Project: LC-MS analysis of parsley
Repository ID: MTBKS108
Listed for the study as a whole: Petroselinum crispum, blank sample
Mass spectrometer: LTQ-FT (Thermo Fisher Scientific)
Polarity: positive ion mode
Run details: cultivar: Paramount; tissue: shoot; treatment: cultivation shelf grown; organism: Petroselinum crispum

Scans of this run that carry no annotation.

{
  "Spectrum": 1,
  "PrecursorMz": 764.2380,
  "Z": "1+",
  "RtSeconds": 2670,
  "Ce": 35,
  "ions": [[720.2993, 100], [681.2014, 57], [420.3531, 5], [746.3450, 4], [595.2120, 3], [549.1595, 3], [301.2170, 3]]
}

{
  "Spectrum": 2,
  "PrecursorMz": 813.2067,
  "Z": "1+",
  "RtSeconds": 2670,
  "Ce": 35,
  "ions": [[519.2595, 100], [651.2532, 74], [271.1147, 51], [433.2114, 5], [565.1576, 5], [475.2697, 3], [403.2544, 2], [727.2882, 2]]
}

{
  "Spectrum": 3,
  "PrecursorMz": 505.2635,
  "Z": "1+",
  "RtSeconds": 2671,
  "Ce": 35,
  "ions": [[487.3567, 100], [445.1346, 85], [343.3662, 59], [438.9999, 58], [461.2328, 37], [438.3919, 35], [373.3399, 33], [486.2552, 29], [417.5028, 26], [307.1324, 25], [497.1040, 23], [257.2291, 22], [306.0306, 20], [335.1661, 20], [483.9469, 18], [443.7733, 17], [211.0744, 17], [359.2797, 17], [397.6595, 16], [317.0767, 16], [298.3433, 15], [475.1988, 15], [469.3071, 15], [312.9827, 14], [415.1909, 13], [329.0773, 13], [371.0205, 13], [291.1065, 12]]
}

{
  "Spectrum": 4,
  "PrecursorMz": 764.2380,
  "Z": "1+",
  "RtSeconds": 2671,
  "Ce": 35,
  "ions": [[720.2839, 100], [681.1748, 63], [746.2924, 5], [420.2815, 4], [595.1149, 3], [549.2304, 3]]
}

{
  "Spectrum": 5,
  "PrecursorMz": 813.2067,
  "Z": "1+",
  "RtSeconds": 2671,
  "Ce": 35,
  "ions": [[519.1443, 100], [651.1528, 83], [271.1072, 57], [433.1321, 7], [565.1932, 4], [727.3037, 3], [403.2986, 3], [475.2943, 3]]
}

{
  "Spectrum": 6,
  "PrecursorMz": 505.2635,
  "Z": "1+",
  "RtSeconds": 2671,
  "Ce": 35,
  "ions": [[320.8206, 100], [338.8499, 81], [488.2829, 68], [377.1485, 24], [163.0330, 23], [359.1915, 23], [446.4190, 21], [470.4030, 20], [478.2981, 19], [461.7843, 16], [356.4102, 16], [374.1435, 15], [450.3315, 15], [496.9313, 15], [439.9544, 14], [460.3838, 13], [240.2753, 11], [330.3340, 10], [432.2905, 10], [468.0730, 10], [491.9623, 10], [345.2713, 10], [241.0064, 9], [329.0580, 8], [418.4128, 8], [371.2442, 8], [419.4348, 7], [416.3468, 7]]
}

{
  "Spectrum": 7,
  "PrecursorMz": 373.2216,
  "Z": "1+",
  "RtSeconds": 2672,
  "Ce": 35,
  "ions": [[211.1184, 100], [355.2578, 94], [313.0722, 93], [193.1461, 81], [175.1585, 32], [135.0671, 30], [337.1692, 30], [341.0936, 27], [129.8971, 22], [271.0385, 20], [328.0959, 20], [314.1323, 19], [354.4110, 18], [345.3929, 17], [331.2061, 16], [327.2775, 16], [310.2688, 15], [358.3465, 12], [330.2355, 12], [121.0325, 10], [185.0847, 10], [316.3821, 9], [165.0234, 9], [329.2488, 9], [140.0947, 9], [356.3130, 8], [173.1143, 8], [119.1206, 8]]
}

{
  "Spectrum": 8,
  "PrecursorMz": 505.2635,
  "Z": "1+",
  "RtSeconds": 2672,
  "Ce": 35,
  "ions": [[487.2870, 100], [343.1636, 48], [460.9287, 31], [373.2523, 28], [486.4447, 25], [496.5519, 23], [417.4820, 22], [294.2548, 22], [445.0880, 21], [495.8871, 21], [438.7799, 20], [359.1844, 20], [469.4857, 18], [293.2072, 17], [257.2408, 15], [383.2729, 13], [317.1788, 13], [371.2692, 12], [308.1389, 11], [459.8192, 10], [478.0687, 9], [329.3970, 9], [429.9244, 9], [475.2937, 8], [488.1944, 8], [457.4118, 8], [309.3616, 8], [323.1263, 8]]
}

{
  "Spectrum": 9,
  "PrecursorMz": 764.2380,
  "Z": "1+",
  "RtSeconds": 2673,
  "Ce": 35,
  "ions": [[720.3509, 100], [681.1544, 60], [420.2234, 5], [746.3563, 5], [588.3560, 2], [549.2579, 2], [301.1580, 2]]
}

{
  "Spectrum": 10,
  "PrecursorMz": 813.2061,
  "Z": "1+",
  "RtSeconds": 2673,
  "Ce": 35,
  "ions": [[519.1493, 100], [651.1725, 78], [271.0597, 58], [433.1244, 6], [565.0468, 3], [403.1455, 2], [727.1887, 2], [475.1213, 2]]
}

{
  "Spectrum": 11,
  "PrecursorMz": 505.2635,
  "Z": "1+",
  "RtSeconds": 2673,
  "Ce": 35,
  "ions": [[320.9083, 100], [338.8645, 89], [488.2383, 49], [162.8691, 32], [313.0598, 23], [470.1679, 21], [341.2777, 18], [144.9948, 14], [320.0424, 13], [462.0969, 10], [463.1446, 9], [373.1294, 8], [489.1397, 8], [444.4404, 8], [445.8803, 8], [309.0987, 8], [344.2585, 7], [159.0564, 7], [497.5941, 7], [474.3229, 7], [490.2000, 6], [419.8741, 6], [496.6908, 6], [294.8605, 6], [456.1587, 5], [373.9998, 5], [471.2546, 5], [345.1375, 5]]
}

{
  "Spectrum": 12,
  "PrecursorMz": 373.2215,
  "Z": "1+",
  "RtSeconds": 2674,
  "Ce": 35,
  "ions": [[211.1097, 100], [355.2844, 74], [341.2448, 40], [313.2977, 34], [193.1550, 22], [135.1429, 20], [175.1721, 14], [310.7768, 12], [119.0546, 11], [345.1840, 11], [363.3011, 10], [356.3250, 9], [364.2116, 9], [359.2528, 8], [323.1808, 7], [343.2955, 7], [232.9866, 6], [295.1100, 6], [314.1028, 6], [231.2708, 6], [250.8618, 5], [205.8602, 5], [344.4209, 5], [235.1104, 4], [247.2140, 4], [243.1148, 4], [338.2762, 4], [312.1060, 4]]
}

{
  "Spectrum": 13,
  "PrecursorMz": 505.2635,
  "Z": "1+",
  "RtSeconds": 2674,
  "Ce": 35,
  "ions": [[487.3073, 100], [343.2599, 50], [445.2337, 43], [294.3021, 39], [373.0343, 35], [287.3164, 27], [329.1334, 26], [296.7239, 22], [467.6789, 19], [417.0448, 17], [399.3708, 16], [439.0624, 16], [257.1782, 16], [301.2111, 15], [459.3798, 15], [339.3499, 14], [324.9366, 13], [473.1822, 12], [461.4262, 11], [288.1142, 10], [489.2182, 10], [468.9200, 10], [455.9405, 9], [293.2856, 9], [405.6695, 8], [271.2318, 7], [458.3316, 7], [496.5606, 7]]
}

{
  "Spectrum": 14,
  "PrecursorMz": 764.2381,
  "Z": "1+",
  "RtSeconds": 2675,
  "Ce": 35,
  "ions": [[720.2825, 100], [681.1592, 54], [420.2612, 4], [746.4616, 3], [549.2520, 3], [301.1937, 2]]
}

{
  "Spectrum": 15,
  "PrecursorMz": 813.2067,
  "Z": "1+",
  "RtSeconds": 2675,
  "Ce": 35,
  "ions": [[519.2551, 100], [651.2184, 81], [271.0500, 54], [433.1556, 6], [403.2427, 4], [475.1016, 3], [730.1478, 2], [565.1693, 2]]
}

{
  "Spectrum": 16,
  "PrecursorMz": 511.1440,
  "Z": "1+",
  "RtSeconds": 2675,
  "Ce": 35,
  "ions": [[245.0841, 100], [493.0804, 88], [263.1097, 43], [335.1904, 3], [191.0402, 2]]
}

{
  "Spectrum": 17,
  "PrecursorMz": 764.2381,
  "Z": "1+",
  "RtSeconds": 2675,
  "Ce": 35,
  "ions": [[720.2673, 100], [681.2178, 63], [721.4193, 60], [682.2136, 27], [420.2355, 7], [746.2999, 6], [747.3381, 5], [301.1961, 2], [595.0629, 2]]
}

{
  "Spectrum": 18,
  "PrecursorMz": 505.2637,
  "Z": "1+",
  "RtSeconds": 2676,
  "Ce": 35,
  "ions": [[487.3218, 100], [294.2595, 52], [343.3993, 38], [459.3202, 32], [486.6626, 31], [307.2358, 31], [469.1334, 30], [495.6877, 28], [293.2986, 23], [449.2108, 23], [475.4417, 22], [317.2694, 22], [373.0618, 20], [257.1825, 20], [460.2372, 19], [329.2461, 18], [289.3066, 16], [488.2990, 16], [461.2948, 14], [415.2276, 14], [295.2246, 13], [473.3319, 13], [424.2284, 12], [445.1809, 12], [359.1068, 11], [340.3416, 10], [357.1157, 10], [286.9284, 9]]
}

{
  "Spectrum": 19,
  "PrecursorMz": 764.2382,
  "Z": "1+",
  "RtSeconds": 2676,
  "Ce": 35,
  "ions": [[720.2744, 100], [681.2079, 63], [420.3035, 6], [746.3187, 4], [595.1409, 3], [549.2484, 2], [301.1895, 2], [588.1866, 2]]
}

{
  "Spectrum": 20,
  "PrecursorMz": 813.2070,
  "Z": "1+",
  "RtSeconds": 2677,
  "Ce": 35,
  "ions": [[519.1456, 100], [651.1588, 64], [271.0923, 55], [433.1151, 6], [565.1746, 3], [403.2465, 3], [673.6261, 3], [795.2946, 2]]
}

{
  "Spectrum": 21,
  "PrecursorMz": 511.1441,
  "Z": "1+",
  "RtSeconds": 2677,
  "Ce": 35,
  "ions": [[245.0927, 100], [493.0974, 84], [263.0871, 40], [335.1756, 5], [191.0998, 2]]
}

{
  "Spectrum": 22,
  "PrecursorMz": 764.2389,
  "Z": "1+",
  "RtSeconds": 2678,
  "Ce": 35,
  "ions": [[720.2601, 100], [681.1724, 61], [746.2608, 6], [420.2937, 6], [301.2027, 3], [549.2434, 2], [595.2518, 2]]
}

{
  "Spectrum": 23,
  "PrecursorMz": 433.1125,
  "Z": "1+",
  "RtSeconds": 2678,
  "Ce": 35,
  "ions": [[271.0834, 100]]
}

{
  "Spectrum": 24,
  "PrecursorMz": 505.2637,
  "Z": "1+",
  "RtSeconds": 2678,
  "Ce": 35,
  "ions": [[487.3667, 100], [294.1907, 70], [459.2721, 48], [343.1294, 42], [461.2755, 37], [451.3128, 35], [373.0858, 30], [488.7747, 28], [293.2031, 28], [469.1217, 24], [477.1411, 19], [445.4213, 17], [475.3868, 17], [417.0587, 16], [438.9212, 16], [449.1336, 15], [317.2469, 14], [481.9665, 14], [446.6845, 13], [425.8401, 13], [341.1725, 12], [307.3766, 12], [419.1083, 12], [280.3339, 11], [257.2029, 11], [415.4123, 10], [308.0568, 10], [491.3783, 10]]
}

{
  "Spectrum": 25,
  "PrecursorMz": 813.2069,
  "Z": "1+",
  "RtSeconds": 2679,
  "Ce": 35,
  "ions": [[519.1641, 100], [651.1759, 68], [271.1620, 50], [433.1890, 7], [565.2369, 3], [794.2354, 3], [403.2795, 3], [673.7708, 3], [730.3208, 3], [680.4915, 2]]
}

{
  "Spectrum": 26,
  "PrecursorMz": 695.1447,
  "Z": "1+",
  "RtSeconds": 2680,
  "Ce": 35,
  "ions": [[271.0823, 100], [609.1523, 21], [519.1805, 20], [677.1902, 9], [651.2010, 5], [676.2805, 3], [475.2749, 3], [433.1037, 2]]
}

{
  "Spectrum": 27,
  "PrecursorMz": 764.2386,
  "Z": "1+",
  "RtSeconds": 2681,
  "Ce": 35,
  "ions": [[720.2923, 100], [681.1431, 61], [746.2173, 6], [420.2516, 5], [301.1934, 2], [288.2285, 2]]
}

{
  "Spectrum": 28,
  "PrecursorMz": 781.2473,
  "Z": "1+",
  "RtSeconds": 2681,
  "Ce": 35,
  "ions": [[748.3645, 100], [749.3274, 78], [763.6110, 73], [503.1665, 64], [766.5113, 63], [261.0666, 34], [538.2128, 26], [708.4927, 25], [517.6704, 24], [679.8560, 18], [436.7226, 17], [514.4725, 17], [745.5135, 17], [721.5242, 17], [469.4806, 16], [736.3315, 16], [704.4772, 16], [511.5666, 16], [604.3571, 16], [451.1382, 15], [589.7936, 15], [681.4444, 15], [601.0389, 15], [617.3759, 14], [605.5582, 14], [610.9692, 14], [363.1025, 13], [755.2774, 13]]
}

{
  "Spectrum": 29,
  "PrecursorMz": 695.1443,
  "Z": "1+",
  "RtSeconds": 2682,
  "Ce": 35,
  "ions": [[271.0522, 100], [609.2015, 25], [519.1340, 25], [677.2542, 8], [433.1058, 5], [651.3068, 4], [676.5159, 3], [475.2410, 2]]
}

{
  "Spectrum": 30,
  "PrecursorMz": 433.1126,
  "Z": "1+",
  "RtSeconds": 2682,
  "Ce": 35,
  "ions": [[271.0812, 100]]
}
